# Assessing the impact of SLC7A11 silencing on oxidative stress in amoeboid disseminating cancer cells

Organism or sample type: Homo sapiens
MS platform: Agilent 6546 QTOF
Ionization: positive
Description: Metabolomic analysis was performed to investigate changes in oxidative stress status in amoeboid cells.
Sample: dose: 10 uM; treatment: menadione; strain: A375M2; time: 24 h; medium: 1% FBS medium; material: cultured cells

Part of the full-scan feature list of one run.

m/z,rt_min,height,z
495.215,18.58,6.6e3,-
298.344,18.60,3.2e4,1
392.284,18.60,2.0e4,-
530.354,18.61,8.9e3,-
429.163,18.61,5.9e3,-
149.030,18.63,1.2e4,-
353.133,18.63,1.1e4,-
550.286,18.63,9.3e3,1
599.234,18.63,6.6e3,-
333.312,18.63,6.4e3,-
346.343,18.63,5.2e3,-
528.303,18.65,7.9e3,1
279.157,18.66,2.0e4,1
806.548,18.66,1.8e4,-
573.166,18.66,6.6e3,-
340.391,18.66,5.4e3,-
943.655,18.68,2.0e4,-
416.370,18.68,1.6e4,1
479.200,18.68,6.7e3,1
209.152,18.70,1.2e4,-
440.406,18.71,2.2e4,1
150.025,18.71,1.4e4,-
235.204,18.73,5.7e3,-
930.670,18.75,1.4e4,1
387.268,18.75,5.4e3,-
566.316,18.76,7.1e3,1
436.339,18.78,1.0e4,-
806.563,18.78,8.8e3,-
544.337,18.78,5.1e3,-
226.949,18.80,9.0e3,-
413.237,18.80,6.0e3,-
358.347,18.80,5.3e3,-
897.522,18.81,1.6e4,1
381.143,18.81,1.3e4,1
343.130,18.81,6.2e3,-
879.513,18.83,2.9e4,1
381.085,18.83,1.8e4,1
247.071,18.83,1.4e4,1
755.385,18.83,1.2e4,1
105.032,18.83,1.2e4,-
442.386,18.83,6.7e3,-
399.095,18.83,5.6e3,-
895.504,18.83,5.4e3,1
381.105,18.83,5.1e3,-
340.391,18.85,1.6e4,1
1069.797,18.85,7.1e3,-
397.138,18.86,1.1e4,1
757.400,18.86,1.0e4,1
581.252,18.86,7.8e3,1
367.127,18.88,2.4e4,1
520.335,18.88,6.3e3,1
563.373,18.88,6.2e3,-
542.318,18.88,5.8e3,1
537.125,18.88,5.7e3,-
413.190,18.90,2.5e4,1
1051.529,18.90,7.1e3,1
563.370,18.90,6.8e3,-
571.357,18.90,5.9e3,-
413.204,18.90,5.1e3,-
547.247,18.91,8.3e3,-
481.401,18.91,5.7e3,-
147.079,18.93,2.9e4,1
761.388,18.93,2.4e4,1
885.515,18.93,2.3e4,1
886.519,18.93,1.5e4,1
576.265,18.93,9.9e3,1
119.084,18.93,8.9e3,-
554.283,18.93,8.7e3,1
387.087,18.93,6.6e3,-
901.507,18.93,6.5e3,-
347.180,18.95,1.6e4,1
268.298,18.95,1.2e4,-
369.381,18.95,1.1e4,1
519.346,18.95,7.0e3,1
598.246,18.95,6.6e3,-
498.303,18.98,1.1e4,1
540.420,19.00,2.4e4,1
475.320,19.00,1.5e4,1
457.149,19.00,1.0e4,1
435.167,19.00,6.8e3,-
251.123,19.00,6.8e3,-
504.276,19.00,5.7e3,-
437.211,19.01,5.8e3,1
311.292,19.03,1.5e4,1
556.453,19.03,1.2e4,-
426.338,19.05,7.6e3,-
421.196,19.05,5.9e3,-
409.234,19.06,5.8e3,-
472.227,19.06,5.6e3,-
382.313,19.08,5.8e3,-
200.199,19.08,5.8e3,-
291.191,19.08,5.5e3,-
241.175,19.08,5.2e3,-
354.406,19.10,1.2e4,1
255.191,19.10,8.8e3,-
556.380,19.10,7.7e3,1
539.315,19.10,6.5e3,-
1083.794,19.10,6.3e3,-
102.127,19.10,6.1e3,-
437.231,19.10,5.7e3,-
